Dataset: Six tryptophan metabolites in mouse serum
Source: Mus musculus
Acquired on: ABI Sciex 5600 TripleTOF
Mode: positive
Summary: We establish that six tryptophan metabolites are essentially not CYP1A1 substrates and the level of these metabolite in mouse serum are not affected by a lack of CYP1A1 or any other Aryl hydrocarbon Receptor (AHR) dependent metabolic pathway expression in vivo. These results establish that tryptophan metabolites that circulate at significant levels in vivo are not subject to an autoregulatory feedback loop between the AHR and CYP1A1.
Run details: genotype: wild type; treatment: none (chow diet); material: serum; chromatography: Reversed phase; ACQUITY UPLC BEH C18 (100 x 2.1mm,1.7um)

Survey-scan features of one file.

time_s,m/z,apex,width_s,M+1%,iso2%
668,549.2341,6.2e2,10,-,-
668,244.6369,4.6e2,13,-,-
668,328.2488,3.9e2,10,-,-
671,357.1898,1.4e3,13,-,-
671,277.1410,1.2e3,13,-,-
671,428.1133,1.0e3,10,-,-
671,158.9606,8.5e2,91,-,-
671,237.1480,4.2e2,16,-,-
671,397.2193,2.8e2,16,-,-
671,213.1460,1.5e2,23,-,-
671,122.9638,1.3e2,52,-,-
673,251.1273,1.1e3,10,-,-
673,283.1516,6.0e2,18,-,-
673,419.1651,4.1e2,13,-,-
673,426.2514,1.7e2,16,-,-
673,244.1889,1.6e2,44,-,-
673,970.9143,1.5e2,21,-,-
673,55.9337,8.6e1,21,-,-
676,243.1582,8.8e2,16,-,-
676,369.1882,3.4e2,28,-,-
679,382.2568,4.3e2,21,-,-
681,335.1254,3.6e2,31,-,-
681,61.0392,2.0e2,57,-,-
681,53.0132,1.2e2,101,-,-
684,309.1671,1.3e3,18,-,-
684,441.2078,5.3e2,16,-,-
684,287.1855,3.6e2,21,-,-
684,269.1754,3.3e2,18,-,-
684,470.2765,3.3e2,8,-,-
684,115.9636,1.0e2,21,-,-
684,71.9286,9.6e1,73,-,-
686,413.2663,2.6e2,31,-,-
686,329.1961,2.0e2,16,-,-
686,492.2871,1.6e2,16,-,-
689,497.3217,1.1e3,18,33,-
689,439.3195,3.3e2,18,-,-
689,269.1723,2.6e2,18,-,-
689,223.1698,9.6e1,23,-,-
692,409.1824,4.5e2,18,37,-
692,970.8083,4.4e2,16,-,-
692,309.2049,3.3e2,10,-,-
692,249.1496,2.8e2,8,-,-
692,140.0675,2.3e2,28,-,-
692,667.4193,1.8e2,16,-,-
692,195.0999,1.7e2,28,-,-
692,62.8651,1.5e2,13,-,-
692,369.2247,1.5e2,28,-,-
692,119.0866,9.3e1,34,-,-
694,299.1839,5.2e2,13,-,-
694,366.1382,4.4e2,16,-,-
694,265.1415,2.8e2,13,-,-
694,217.1047,2.7e2,31,-,-
694,298.1718,2.6e2,13,-,-
694,351.1755,2.6e2,18,-,-
694,321.1642,2.4e2,10,-,-
694,514.2993,2.1e2,13,-,-
694,295.1864,1.8e2,10,-,-
694,171.1009,1.4e2,26,-,-
694,208.9432,1.3e2,49,-,-
694,156.9656,6.5e1,16,-,-
697,623.3927,2.3e2,10,-,-
697,325.1958,1.8e2,21,-,-
697,387.2006,1.3e2,16,-,-
699,237.1475,1.3e3,13,-,-
699,457.3297,9.7e2,10,39,-
699,277.1404,8.8e2,23,-,-
699,383.2027,4.4e2,21,31,-
699,445.2760,1.2e2,34,-,-
699,307.1546,9.8e1,13,-,-
702,211.1687,5.4e2,13,-,-
702,268.1879,5.3e2,10,-,-
702,193.1582,3.3e2,18,-,-
702,175.1475,2.1e2,16,-,-
705,355.2089,6.3e2,18,-,-
707,442.1274,1.4e3,8,-,-
707,334.2587,1.2e3,13,-,-
707,389.2673,1.1e3,16,-,-
707,333.1642,9.4e2,18,-,-
707,158.1530,6.2e2,10,-,-
707,185.1161,5.8e2,10,-,-
707,433.1810,5.8e2,8,-,-
707,372.2105,5.1e2,10,31,-
707,345.1203,4.8e2,13,-,-
707,367.2112,2.5e2,13,-,-
707,487.3007,2.2e2,26,-,-
707,799.5014,1.9e2,18,-,-
707,223.1312,1.3e2,26,-,-
707,115.9632,1.1e2,21,-,-
707,72.9369,7.0e1,16,-,-
710,251.1247,5.5e2,16,-,-
710,453.2071,5.2e2,10,-,-
710,533.3283,2.9e2,13,-,-
710,433.2572,2.6e2,21,-,-
710,538.2780,2.1e2,16,-,-
710,269.1731,1.6e2,41,-,-
710,161.0955,1.0e2,21,-,-
710,125.9636,8.8e1,18,-,-
710,182.9612,8.8e1,26,-,-
710,123.0792,6.4e1,16,-,-
712,255.1584,6.2e2,13,-,-
